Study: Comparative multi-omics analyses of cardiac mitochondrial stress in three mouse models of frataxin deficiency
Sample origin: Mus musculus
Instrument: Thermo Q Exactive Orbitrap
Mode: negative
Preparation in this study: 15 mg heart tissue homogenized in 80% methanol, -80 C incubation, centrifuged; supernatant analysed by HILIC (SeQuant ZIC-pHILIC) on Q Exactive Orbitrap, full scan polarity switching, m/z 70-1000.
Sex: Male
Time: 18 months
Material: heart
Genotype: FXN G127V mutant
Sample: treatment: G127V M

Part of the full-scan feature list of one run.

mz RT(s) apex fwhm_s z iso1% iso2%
414.170 590 6.7e4 22 1 27 -
676.322 590 5.0e4 22 - - -
649.303 590 2.6e4 12 - - -
308.116 590 2.5e4 27 - - -
181.025 590 2.1e4 22 - - -
128.040 590 2.1e4 9 - - -
285.083 590 1.7e4 9 - - -
197.057 590 1.6e4 23 - - -
125.044 590 1.5e4 80 - - -
545.253 592 4.8e4 24 - - -
239.140 592 2.9e4 47 - - -
162.041 592 2.9e4 22 - - -
341.150 592 2.8e4 27 - - -
692.286 592 2.4e4 12 - - -
807.389 592 2.4e4 22 - - -
88.012 592 2.0e4 125 - - -
284.267 592 1.9e4 46 - - -
302.101 592 1.9e4 6 - - -
153.055 592 1.6e4 60 - - -
206.030 593 7.6e4 18 - - -
143.046 593 3.3e4 41 - - -
114.029 593 2.1e4 21 - - -
321.130 593 1.9e4 6 - - -
143.054 593 1.7e4 51 - - -
192.103 593 1.7e4 10 - - -
166.026 593 1.5e4 15 - - -
209.056 593 1.5e4 11 - - -
190.072 594 4.6e4 12 - - -
116.934 594 3.3e4 119 - - -
113.989 594 2.3e4 86 - - -
188.035 594 1.7e4 107 - - -
116.043 594 1.4e4 10 - - -
167.021 594 1.4e4 10 - - -
302.055 595 1.0e5 12 - - -
690.316 595 5.5e4 23 1 24 -
97.028 595 3.5e4 16 - - -
199.170 595 3.2e4 37 - - -
299.087 595 2.8e4 23 - - -
524.273 595 2.5e4 16 - - -
265.104 595 2.0e4 5 - - -
111.028 595 1.7e4 38 - - -
88.018 596 8.0e4 15 - - -
124.999 596 6.9e4 51 - - -
228.064 596 5.1e4 12 - - -
189.088 596 4.7e4 13 - - -
112.046 596 3.2e4 33 - - -
559.246 596 3.1e4 22 - - -
917.479 596 2.6e4 16 - - -
212.052 596 2.4e4 15 - - -
196.025 596 1.9e4 23 - - -
88.047 596 1.7e4 12 - - -
132.038 596 1.7e4 86 - - -
191.010 596 1.5e4 30 - - -
272.074 598 6.7e4 23 - - -
299.105 598 3.9e4 18 - - -
141.056 598 3.3e4 120 - - -
208.040 598 3.2e4 8 - - -
141.980 598 2.8e4 10 - - -
227.201 598 2.3e4 120 - - -
189.040 598 2.3e4 28 - - -
168.005 598 2.1e4 42 - - -
111.045 598 1.9e4 41 - - -
212.023 598 1.9e4 8 - - -
88.154 598 1.4e4 10 - - -
250.145 598 1.4e4 16 - - -
168.036 599 9.6e4 19 - - -
129.030 599 4.5e4 115 - - -
262.128 599 3.6e4 12 - - -
130.101 600 8.9e4 18 - - -
89.037 600 8.5e4 19 - - -
916.477 600 6.9e4 17 - - -
103.004 600 5.3e4 43 - - -
180.041 600 4.0e4 36 - - -
121.041 600 2.4e4 6 - - -
144.045 600 2.0e4 10 - - -
130.069 601 9.7e4 15 - - -
290.088 601 8.7e4 15 - - -
140.986 601 4.6e4 37 - - -
118.046 601 4.0e4 12 - - -
283.068 601 3.1e4 12 - - -
96.020 601 2.8e4 31 - - -
158.127 601 1.5e4 10 - - -
113.026 601 1.5e4 11 - - -
297.108 603 1.1e5 23 - - -
145.062 603 8.8e4 15 - - -
174.041 603 5.5e4 23 - - -
154.026 603 4.3e4 106 - - -
142.998 603 3.8e4 27 - - -
112.020 603 2.8e4 10 - - -
234.098 603 2.3e4 112 - - -
172.025 603 1.9e4 31 - - -
187.061 603 1.8e4 18 - - -
112.047 604 7.2e4 11 - - -
88.019 604 6.4e4 10 - - -
249.120 604 6.1e4 7 - - -
154.087 604 5.0e4 142 - - -
88.044 604 5.0e4 19 - - -
112.058 604 2.5e4 10 - - -
112.023 604 2.4e4 111 - - -
144.038 604 2.2e4 58 - - -
